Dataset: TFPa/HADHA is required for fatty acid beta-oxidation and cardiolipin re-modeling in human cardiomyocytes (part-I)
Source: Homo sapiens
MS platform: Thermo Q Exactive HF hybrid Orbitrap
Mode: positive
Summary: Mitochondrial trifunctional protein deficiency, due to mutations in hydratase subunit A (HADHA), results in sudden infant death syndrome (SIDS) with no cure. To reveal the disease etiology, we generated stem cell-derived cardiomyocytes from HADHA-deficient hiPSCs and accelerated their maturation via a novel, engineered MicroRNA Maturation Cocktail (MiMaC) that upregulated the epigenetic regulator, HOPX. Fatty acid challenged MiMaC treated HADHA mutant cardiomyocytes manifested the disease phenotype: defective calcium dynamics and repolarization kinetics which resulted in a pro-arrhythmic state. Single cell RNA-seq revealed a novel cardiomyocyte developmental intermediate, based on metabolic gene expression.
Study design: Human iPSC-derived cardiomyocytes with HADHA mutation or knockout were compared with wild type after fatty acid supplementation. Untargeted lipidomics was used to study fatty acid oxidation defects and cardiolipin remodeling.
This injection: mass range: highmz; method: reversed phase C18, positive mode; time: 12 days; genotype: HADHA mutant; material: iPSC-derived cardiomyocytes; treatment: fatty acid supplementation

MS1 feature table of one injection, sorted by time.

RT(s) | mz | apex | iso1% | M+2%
708 | 1330.116 | 4.9e4 | 101 | 46
708 | 1538.226 | 7.0e4 | - | -
708 | 1304.100 | 5.0e4 | - | -
710 | 1491.238 | 1.2e5 | 111 | 55
710 | 1496.192 | 5.2e4 | 106 | 55
710 | 1518.257 | 6.5e4 | 73 | 25
710 | 1465.219 | 6.3e4 | 100 | -
711 | 1517.255 | 6.7e4 | - | -
712 | 1217.947 | 1.8e5 | 86 | 40
712 | 1212.992 | 1.8e5 | 87 | 43
712 | 1487.208 | 1.3e5 | 113 | 61
712 | 1461.192 | 7.4e4 | 93 | -
712 | 1492.157 | 6.5e4 | 115 | 63
712 | 1518.172 | 5.3e4 | 117 | 65
712 | 1513.224 | 1.1e5 | 115 | 64
714 | 1243.962 | 6.0e4 | 91 | 47
714 | 1943.528 | 5.2e4 | 124 | -
714 | 1241.014 | 4.7e4 | 37 | -
714 | 1239.008 | 1.1e5 | 87 | -
714 | 1746.648 | 5.9e4 | 120 | 79
714 | 1720.632 | 5.5e4 | 111 | 67
714 | 1262.089 | 4.9e4 | 95 | 43
715 | 1464.347 | 1.1e5 | 110 | -
715 | 1632.522 | 7.6e4 | 112 | 72
715 | 1459.394 | 5.4e4 | 110 | -
715 | 1606.506 | 1.7e5 | 114 | 67
715 | 1565.254 | 6.3e4 | 117 | 67
715 | 1518.396 | 4.7e4 | 118 | 70
716 | 1487.425 | 2.3e5 | 119 | 65
716 | 1283.071 | 6.7e5 | 93 | 47
716 | 1492.380 | 4.4e5 | 113 | 62
716 | 1289.028 | 3.9e5 | - | -
716 | 1291.035 | 6.2e4 | 25 | -
716 | 1353.141 | 4.9e4 | - | -
716 | 1288.024 | 4.4e5 | - | -
716 | 1466.363 | 2.9e5 | 97 | 51
716 | 1290.032 | 2.0e5 | - | -
716 | 1461.408 | 1.3e5 | 106 | 52
716 | 1354.148 | 5.4e4 | 50 | -
716 | 1286.005 | 4.3e4 | 105 | -
717 | 1540.242 | 1.5e5 | - | -
717 | 1545.193 | 5.7e4 | - | -
717 | 1479.284 | 4.9e4 | 115 | 62
717 | 1439.336 | 4.2e4 | - | -
717 | 1539.239 | 1.3e5 | - | -
717 | 1544.187 | 5.6e4 | - | -
717 | 1440.347 | 7.9e4 | 98 | 56
718 | 1463.207 | 5.1e5 | 107 | 55
718 | 1515.238 | 5.0e5 | 115 | 66
718 | 1494.173 | 3.0e5 | 116 | 61
718 | 1468.161 | 1.8e5 | 104 | 60
718 | 1559.301 | 1.2e5 | 117 | 71
718 | 1533.284 | 7.5e4 | 119 | 64
718 | 1279.039 | 6.7e4 | 102 | -
718 | 1585.316 | 6.5e4 | 123 | 72
718 | 1573.317 | 5.9e4 | 109 | 61
718 | 1415.310 | 4.3e4 | - | -
719 | 1520.188 | 1.6e5 | 120 | 72
720 | 1241.023 | 4.7e5 | 89 | 44
720 | 1245.974 | 2.0e5 | 92 | 44
720 | 1311.102 | 1.2e5 | 99 | 43
720 | 1416.312 | 4.6e4 | - | -
720 | 1325.117 | 4.3e4 | 108 | 53
720 | 1541.250 | 9.8e4 | 117 | -
720 | 1567.270 | 6.7e4 | 120 | -
721 | 1569.277 | 4.8e4 | - | -
723 | 1308.064 | 2.7e5 | 114 | 72
723 | 1301.981 | 9.8e4 | 86 | 48
723 | 1322.078 | 6.4e4 | - | -
723 | 1343.963 | 5.8e4 | 89 | 99
723 | 1224.929 | 4.4e4 | 109 | 79
723 | 1379.164 | 4.3e4 | 89 | 56
724 | 1264.027 | 3.4e5 | 110 | 62
724 | 1337.117 | 1.7e5 | 101 | 58
724 | 1323.085 | 1.7e5 | 79 | 36
724 | 1543.268 | 1.0e5 | 126 | 60
724 | 1588.333 | 7.8e4 | 63 | -
724 | 1201.083 | 6.4e4 | 49 | 85
724 | 1561.316 | 6.0e4 | 85 | 55
724 | 1415.307 | 6.0e4 | 126 | 75
724 | 1547.348 | 4.6e4 | 116 | -
724 | 1517.252 | 4.1e5 | 111 | 60
724 | 1491.236 | 3.1e5 | 102 | 53
724 | 1522.201 | 1.1e5 | 124 | 66
724 | 1496.189 | 7.1e4 | 126 | 76
724 | 1587.330 | 4.9e4 | - | -
725 | 1295.070 | 7.2e4 | 94 | 56
726 | 1522.426 | 4.7e4 | 117 | 64
728 | 1261.175 | 1.5e5 | 100 | -
729 | 1334.270 | 6.6e4 | 47 | -
729 | 1233.142 | 5.2e4 | 87 | 41
729 | 1347.282 | 4.5e4 | 119 | 65
729 | 1268.139 | 4.5e5 | 102 | 53
729 | 1326.101 | 1.7e5 | 98 | 77
729 | 1246.162 | 1.5e5 | 96 | 48
729 | 1284.117 | 7.0e4 | 94 | 52
729 | 1333.267 | 5.7e4 | - | -
729 | 1384.059 | 4.8e4 | 97 | -
730 | 1349.119 | 8.5e4 | 91 | 44
730 | 1290.200 | 4.8e4 | 128 | -
730 | 1339.013 | 5.9e4 | 98 | 74
732 | 1334.188 | 5.2e4 | 107 | -
733 | 1329.237 | 5.1e5 | 105 | -
733 | 1345.229 | 1.9e5 | 93 | 53
733 | 1394.164 | 6.5e5 | 109 | 87
733 | 1314.224 | 5.3e5 | 104 | 59
733 | 1454.122 | 2.2e5 | 74 | 37
733 | 1352.177 | 1.8e5 | 100 | 66
733 | 1452.120 | 1.8e5 | 82 | -
733 | 1402.330 | 1.7e5 | 60 | 20
733 | 1359.271 | 1.5e5 | 63 | 35
733 | 1332.441 | 1.5e5 | 54 | -
733 | 1415.341 | 1.4e5 | 130 | 55
733 | 1510.076 | 1.2e5 | 103 | -
733 | 1421.178 | 1.2e5 | 114 | 63
733 | 1358.262 | 9.3e4 | - | -
733 | 1479.142 | 9.2e4 | 95 | 74
733 | 1261.174 | 8.5e4 | 107 | -
733 | 1570.035 | 8.3e4 | 91 | 78
733 | 1387.315 | 7.2e4 | 122 | 66
733 | 1301.208 | 6.4e4 | 91 | 35
733 | 1332.496 | 6.2e4 | - | -
733 | 1503.264 | 6.1e4 | - | -
733 | 1628.001 | 5.7e4 | 65 | 72
733 | 1373.290 | 5.4e4 | 131 | 71
733 | 1331.009 | 5.3e4 | 112 | -
733 | 1568.035 | 5.1e4 | 84 | -
733 | 1499.407 | 4.5e4 | 133 | 100
733 | 1484.289 | 4.5e4 | 64 | -
733 | 1404.188 | 4.4e4 | 105 | 67
733 | 1537.096 | 4.3e4 | 101 | 102
733 | 1505.267 | 4.3e4 | 62 | 41
734 | 1277.094 | 4.6e4 | 59 | -
734 | 1309.177 | 7.9e4 | 86 | 52
736 | 1397.300 | 4.1e5 | 104 | -
736 | 1413.293 | 1.5e5 | 105 | 62
736 | 1461.216 | 4.5e4 | - | -
736 | 1275.091 | 7.4e4 | - | -
736 | 1348.131 | 5.2e4 | - | -
736 | 1427.329 | 1.1e5 | 73 | -
736 | 1578.143 | 8.6e4 | 100 | -
736 | 1638.104 | 7.7e4 | 71 | 68
736 | 1455.372 | 6.5e4 | 105 | 86
736 | 1426.324 | 6.0e4 | - | -
737 | 1462.225 | 4.8e5 | 111 | 88
737 | 1382.287 | 2.9e5 | 113 | 64
737 | 1329.234 | 1.8e5 | 109 | -
737 | 1580.142 | 1.4e5 | 79 | 63
737 | 1520.184 | 1.2e5 | 128 | -
737 | 1483.407 | 1.2e5 | 116 | 67
737 | 1420.241 | 1.2e5 | 121 | 72
737 | 1399.111 | 1.1e5 | 106 | 54
737 | 1390.180 | 9.4e4 | 77 | -
737 | 1399.519 | 9.1e4 | 100 | 58
737 | 1471.398 | 8.5e4 | 32 | 10
737 | 1489.246 | 8.4e4 | 116 | 60
737 | 1276.093 | 7.3e4 | - | -
737 | 1441.356 | 4.9e4 | 113 | -
737 | 1547.200 | 4.4e4 | 115 | 109
737 | 1347.129 | 4.4e4 | - | -
739 | 1465.360 | 1.1e5 | 117 | -
739 | 1359.245 | 1.1e5 | 106 | 58
739 | 1373.261 | 7.3e4 | 101 | 59
739 | 1468.545 | 7.1e4 | - | -
739 | 1504.266 | 5.4e4 | - | -
739 | 1472.321 | 3.3e5 | 125 | 75
739 | 1530.289 | 1.4e5 | 120 | 106
739 | 1450.350 | 7.2e4 | 120 | 74
739 | 1538.460 | 5.6e4 | 58 | 28
739 | 1488.306 | 5.1e4 | 96 | 61
739 | 1345.232 | 4.4e4 | 78 | -
740 | 1219.153 | 4.9e4 | 82 | 36
740 | 1397.298 | 9.8e4 | 103 | -
741 | 1328.114 | 1.5e5 | 95 | 45
741 | 1440.239 | 1.0e5 | 101 | 50
741 | 1411.212 | 4.5e4 | 107 | 50
741 | 1427.309 | 6.7e4 | 114 | 64
742 | 1389.178 | 9.1e4 | - | -
742 | 1225.836 | 4.2e4 | 75 | 51
742 | 1541.394 | 5.9e4 | 62 | 24
743 | 1260.090 | 9.7e4 | 88 | 43
744 | 1603.503 | 1.5e5 | 131 | 82
745 | 1381.252 | 4.8e4 | 93 | 66
746 | 1373.211 | 6.9e4 | 102 | 53
749 | 1709.514 | 6.2e4 | 119 | 86
749 | 1618.485 | 5.0e4 | - | -
750 | 1527.434 | 5.8e4 | 126 | 75
750 | 1593.485 | 4.2e4 | 124 | -
752 | 1595.498 | 1.3e5 | 125 | 78
752 | 1569.482 | 7.2e4 | 109 | 75
754 | 1663.560 | 7.0e4 | 126 | 86
754 | 1598.513 | 4.5e4 | 57 | 30
756 | 1501.346 | 6.1e4 | 114 | 62
